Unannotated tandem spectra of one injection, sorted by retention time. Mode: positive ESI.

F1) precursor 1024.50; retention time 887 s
Very strong (above 70% of base peak): [416.214]
Strong (30-70%): [288.158,702.338]
Medium (10-30%): [120.082,136.077,147.077,248.125,270.145,398.201,417.219,544.281,556.278,645.315,684.330,703.342,816.424,1009.568,1018.195]

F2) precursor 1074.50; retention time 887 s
Very strong (above 70% of base peak): [416.214]
Strong (30-70%): [702.343]
Medium (10-30%): [120.078,136.074,147.076,248.124,270.145,288.154,398.200,417.212,544.274,556.266,645.323,684.331,703.335,815.431,816.428,944.467]

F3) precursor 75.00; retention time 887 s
Very strong (above 70% of base peak): [59.049]
Medium (10-30%): [53.001,61.031]
Weak (below 10%): [51.023,53.039,53.997,56.049,60.043,60.081,65.036,69.044,70.060,72.049,73.062]

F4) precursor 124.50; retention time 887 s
Very strong (above 70% of base peak): [58.064,118.085]
Strong (30-70%): [59.048,65.036]
Medium (10-30%): [51.021,56.048,59.071,66.043,70.064,72.080,73.065,77.037,91.055,93.055,107.069,110.054,114.091,121.028]

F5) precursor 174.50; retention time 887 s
Very strong (above 70% of base peak): [149.021,158.155]
Strong (30-70%): [115.057,135.044,152.147,161.096]
Medium (10-30%): [70.067,73.065,93.064,105.066,107.047,117.062,135.099,151.115,162.112,164.148,167.075,168.074]

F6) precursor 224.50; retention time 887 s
Very strong (above 70% of base peak): [149.025,209.119]
Strong (30-70%): [91.055,165.059,205.160]
Medium (10-30%): [93.071,95.086,117.071,119.090,139.038,147.121,153.056,159.068,161.099,193.162,211.171,217.109,219.178]

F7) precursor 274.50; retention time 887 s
Very strong (above 70% of base peak): [149.024,209.119]
Medium (10-30%): [210.123,251.130,254.250]
Weak (below 10%): [57.070,121.029,135.045,139.041,150.028,153.056,201.047,205.087,252.131,255.253,256.303,259.218,261.222]

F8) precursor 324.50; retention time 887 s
Very strong (above 70% of base peak): [279.233]
Medium (10-30%): [261.223,277.217,278.233,280.235,293.209,297.244,311.209,312.327,314.341]
Weak (below 10%): [95.084,131.085,133.096,135.116,281.229,285.184,291.198,315.238]

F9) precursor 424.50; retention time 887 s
Very strong (above 70% of base peak): [387.181,409.164]
Strong (30-70%): [105.069,121.065,267.124,388.187]
Medium (10-30%): [147.067,410.167]
Weak (below 10%): [69.034,93.070,106.073,129.056,221.086,389.191,404.208,414.302,415.281,416.317]

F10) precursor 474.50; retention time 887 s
Very strong (above 70% of base peak): [341.018,429.088,445.120]
Strong (30-70%): [147.066,207.035,221.085,342.021,369.122,446.126,447.124,455.272,457.254,459.287,462.177,467.215,469.265]
Medium (10-30%): [461.236,470.271]

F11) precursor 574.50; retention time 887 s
Very strong (above 70% of base peak): [389.271,558.414]
Strong (30-70%): [180.100,303.170,351.288,387.310,541.400,559.357,563.349]
Medium (10-30%): [349.297,363.290,381.301,468.251,545.327,552.366,557.328,561.247,572.305]

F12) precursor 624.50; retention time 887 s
Very strong (above 70% of base peak): [601.299,610.188]
Strong (30-70%): [355.075,389.271,445.240,611.184,611.248,612.193,613.294,621.271,622.276]
Medium (10-30%): [221.083,390.275,602.302,606.295,608.392,609.312,614.313]

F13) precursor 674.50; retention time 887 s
Very strong (above 70% of base peak): [254.249,651.351]
Strong (30-70%): [272.257,409.165,429.086,652.361,657.324,658.337,659.231,659.330,660.320,665.305,665.348,669.303]
Medium (10-30%): [295.303,467.352,653.377,671.307]

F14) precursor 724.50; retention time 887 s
Very strong (above 70% of base peak): [703.336]
Strong (30-70%): [409.162,410.165,425.140,702.353,706.353,707.360,708.361,708.434,709.331,711.372,715.331,717.361,718.355]
Medium (10-30%): [701.347,701.397,705.309,722.394]

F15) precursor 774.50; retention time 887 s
Very strong (above 70% of base peak): [409.158]
Strong (30-70%): [120.081,184.074,416.217,425.136,758.236,758.579,759.400,769.480,770.497]
Medium (10-30%): [410.167,703.350,759.214,759.577,761.406,762.064,765.424,772.456]

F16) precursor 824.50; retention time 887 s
Very strong (above 70% of base peak): [425.137]
Medium (10-30%): [120.079,136.074,416.215,426.139,427.135,803.378,804.471]
Weak (below 10%): [398.204,417.214,702.335,798.386,812.530,815.425,817.445,819.436,821.017,824.502]

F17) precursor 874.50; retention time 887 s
Very strong (above 70% of base peak): [120.080,416.216]
Strong (30-70%): [136.075,702.354,867.315,872.027,872.521]
Medium (10-30%): [86.096,147.074,248.124,417.215,574.287,815.426,861.451,862.463,864.041,865.433,866.445]

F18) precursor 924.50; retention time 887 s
Very strong (above 70% of base peak): [416.219]
Strong (30-70%): [120.081,136.077,147.078,248.126,398.194,417.221,702.345,703.351]
Medium (10-30%): [288.159,455.222,544.284,556.283,815.419,919.761,921.506,922.063,922.461]

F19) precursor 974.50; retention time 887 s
Very strong (above 70% of base peak): [416.216]
Strong (30-70%): [120.082,702.344]
Medium (10-30%): [136.077,147.077,248.126,270.148,288.156,398.201,417.217,684.320,703.350,815.441,944.482,965.545,968.629,970.965,971.085]

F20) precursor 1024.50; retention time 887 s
Very strong (above 70% of base peak): [416.215]
Strong (30-70%): [702.342]
Medium (10-30%): [120.081,136.076,147.076,248.126,288.156,398.199,417.219,544.264,556.271,645.318,684.324,703.346,815.430,944.461,1009.538,1020.476]

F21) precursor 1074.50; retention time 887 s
Very strong (above 70% of base peak): [416.217]
Strong (30-70%): [702.351]
Medium (10-30%): [120.080,136.075,147.077,248.125,288.156,398.204,417.220,544.278,556.285,574.289,645.332,684.334,703.337,815.436,816.423,1043.551]

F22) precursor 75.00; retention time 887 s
Very strong (above 70% of base peak): [59.048]
Strong (30-70%): [53.000]
Medium (10-30%): [60.043,61.029,65.038]
Weak (below 10%): [50.015,51.024,53.035,60.080,69.043,70.045,70.062,71.063,72.043,72.080]

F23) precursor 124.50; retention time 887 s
Very strong (above 70% of base peak): [118.085]
Strong (30-70%): [58.064]
Medium (10-30%): [59.047,59.074,65.038,70.063,73.064,77.037,91.054,121.029]
Weak (below 10%): [55.054,72.081,78.031,81.063,93.066,119.089,120.060,122.096]

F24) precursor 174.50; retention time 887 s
Very strong (above 70% of base peak): [149.022,158.154]
Strong (30-70%): [121.029,135.045,171.092]
Medium (10-30%): [73.066,81.070,84.960,105.072,111.087,117.065,123.046,128.062,147.038,150.022,156.085,158.098,163.037]

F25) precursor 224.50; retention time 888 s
Very strong (above 70% of base peak): [205.158,209.118]
Strong (30-70%): [149.024]
Medium (10-30%): [55.054,81.070,91.053,93.070,122.073,129.068,135.046,139.040,153.056,159.066,161.095,165.057,177.055,214.093,220.185]

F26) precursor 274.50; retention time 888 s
Very strong (above 70% of base peak): [149.024,209.118]
Medium (10-30%): [150.027,153.056,210.123,251.129,254.249]
Weak (below 10%): [57.069,121.029,135.043,139.039,201.045,205.087,235.174,241.185,252.133,256.299,259.206]

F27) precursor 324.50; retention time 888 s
Very strong (above 70% of base peak): [279.232]
Medium (10-30%): [261.219,275.196,277.217,280.234,297.245,312.326,314.341,320.293]
Weak (below 10%): [81.069,121.100,135.114,147.113,243.208,257.189,281.239,283.179,287.992]

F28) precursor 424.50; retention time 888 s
Very strong (above 70% of base peak): [387.182,409.165]
Strong (30-70%): [105.071,121.066,388.185,410.164]
Medium (10-30%): [147.066,267.126,414.304]
Weak (below 10%): [129.056,221.086,268.128,281.105,389.188,404.213,411.175,416.317,421.205]

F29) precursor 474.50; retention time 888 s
Very strong (above 70% of base peak): [341.018,445.123]
Strong (30-70%): [147.068,221.086,281.251,342.020,369.121,429.091,446.124,451.217,453.369,455.252,460.188,467.264,469.247,470.261]
Medium (10-30%): [405.269,457.277]

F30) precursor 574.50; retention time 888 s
Very strong (above 70% of base peak): [389.266,558.415]
Strong (30-70%): [303.170,333.276,351.287,387.310,559.291,559.411,561.257,569.277]
Medium (10-30%): [180.100,349.301,363.290,367.285,468.246,541.388,555.266,564.355]

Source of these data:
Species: Homo sapiens
Acquired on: TripleTOF 5600+
Study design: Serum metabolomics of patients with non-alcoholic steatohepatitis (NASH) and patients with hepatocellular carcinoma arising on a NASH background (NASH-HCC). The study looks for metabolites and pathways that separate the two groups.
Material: serum
Clinical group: NASH without carcinoma
Method: SWATH positive mode
Dataset: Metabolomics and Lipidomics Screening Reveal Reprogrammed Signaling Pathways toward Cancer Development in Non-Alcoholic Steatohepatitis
